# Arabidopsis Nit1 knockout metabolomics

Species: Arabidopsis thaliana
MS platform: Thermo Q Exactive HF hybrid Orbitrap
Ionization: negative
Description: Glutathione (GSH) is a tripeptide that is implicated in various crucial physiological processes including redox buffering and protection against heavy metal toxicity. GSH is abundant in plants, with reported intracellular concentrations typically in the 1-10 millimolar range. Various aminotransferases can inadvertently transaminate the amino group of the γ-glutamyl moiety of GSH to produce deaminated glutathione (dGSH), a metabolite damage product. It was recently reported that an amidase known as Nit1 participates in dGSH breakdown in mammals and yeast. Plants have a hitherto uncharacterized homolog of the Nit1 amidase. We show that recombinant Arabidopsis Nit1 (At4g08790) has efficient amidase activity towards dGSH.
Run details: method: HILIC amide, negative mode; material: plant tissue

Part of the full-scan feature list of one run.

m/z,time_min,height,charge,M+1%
336.8590,0.02,1.2e6,-,-
188.9325,0.02,5.0e5,-,-
170.8700,0.02,3.7e5,-,-
126.8799,0.03,2.8e5,-,-
132.8670,0.15,6.1e5,-,-
164.8353,0.17,6.9e5,-,-
132.8668,0.20,5.7e5,-,-
119.9458,0.20,4.8e5,-,-
133.0132,0.24,2.6e5,-,-
116.9274,0.25,2.8e5,-,-
132.8668,0.33,5.6e5,-,-
119.9460,0.37,4.5e5,-,-
133.0132,0.44,2.8e5,-,-
146.9650,0.45,1.2e6,-,-
119.9459,0.45,6.5e5,-,-
132.8668,0.46,4.6e5,-,-
144.9225,0.46,5.8e5,-,-
115.9196,0.47,6.0e5,-,-
164.8353,0.47,3.6e5,-,-
255.8223,0.49,1.2e6,-,-
160.8412,0.49,1.2e6,-,-
133.0132,0.49,2.9e5,-,-
257.8193,0.50,1.2e6,-,-
259.8163,0.50,4.2e5,-,-
92.9268,0.50,3.6e5,-,-
119.9460,0.53,5.0e5,-,-
132.8668,0.53,3.8e5,-,-
144.9225,0.55,8.5e5,-,-
101.9326,0.56,3.2e5,-,-
133.0132,0.56,2.8e5,-,-
115.9196,0.57,8.4e5,-,-
133.0132,0.60,2.7e5,1,7
115.9196,0.62,8.8e5,-,-
115.9196,0.64,9.8e5,-,-
144.9225,0.64,9.7e5,-,-
146.9377,0.66,4.6e5,-,-
146.9650,0.67,1.1e6,-,-
116.9274,0.67,1.1e6,-,-
101.9326,0.67,3.5e5,1,7
133.0132,0.67,2.8e5,-,-
115.9196,0.69,8.9e5,-,-
101.9327,0.69,3.2e5,1,8
146.9650,0.73,1.2e6,-,-
160.8412,0.73,8.3e5,-,-
165.0198,0.73,6.3e5,1,9
141.0197,0.74,3.6e6,1,7
140.0244,0.74,6.2e5,-,-
239.0323,0.74,3.2e5,-,-
169.0148,0.74,2.9e5,-,-
180.0309,0.74,2.8e5,-,-
162.9391,0.74,2.6e5,-,-
118.0036,0.75,3.2e6,1,6
150.9962,0.75,1.7e6,1,6
161.0097,0.75,1.1e6,1,15
154.0402,0.75,3.2e5,-,-
167.0355,0.75,2.9e5,-,-
136.9805,0.75,2.9e5,-,-
109.9984,0.76,1.8e6,-,-
155.0354,0.76,6.5e5,1,10
222.0419,0.76,2.7e5,1,16
130.0400,0.77,6.6e5,1,5
119.9459,0.77,6.0e5,-,-
123.0011,0.77,5.1e5,-,-
171.0305,0.77,2.8e5,-,-
81.9744,0.78,1.3e6,1,3
144.0194,0.78,6.4e5,1,7
170.0352,0.78,4.6e5,1,11
305.9429,0.78,3.6e5,-,-
280.9024,0.78,3.2e5,-,-
145.0034,0.78,2.8e5,-,-
117.0196,0.79,1.0e6,1,6
98.9479,0.79,8.0e5,-,-
181.0071,0.79,3.5e5,-,-
135.9965,0.79,3.4e5,-,-
202.9586,0.79,3.0e5,-,-
131.0354,0.79,2.6e5,-,-
136.0142,0.79,2.6e5,1,15
94.0035,0.80,1.3e6,-,-
489.2783,0.80,7.6e5,1,28
118.0148,0.80,4.8e5,1,4
126.9694,0.80,3.3e5,-,-
135.0190,0.81,2.8e5,-,-
83.9901,0.81,9.8e5,-,-
112.9981,0.81,5.5e5,-,-
150.0122,0.81,3.4e5,-,-
141.0197,0.82,2.6e5,-,-
111.9851,0.83,7.1e5,-,-
217.9697,0.83,4.8e5,-,-
112.9981,0.83,3.5e5,-,-
195.9197,0.84,2.5e6,1,3
146.0350,0.84,4.5e5,-,-
115.9623,0.84,3.3e5,-,-
146.9650,0.85,8.6e5,-,-
168.0196,0.85,3.8e5,-,-
135.0012,0.85,2.8e5,-,-
98.9546,0.85,3.7e5,-,-
174.9812,0.86,2.8e5,-,-
165.0401,0.87,6.7e5,-,-
239.0597,0.87,6.2e5,-,-
313.0789,0.87,4.1e5,-,-
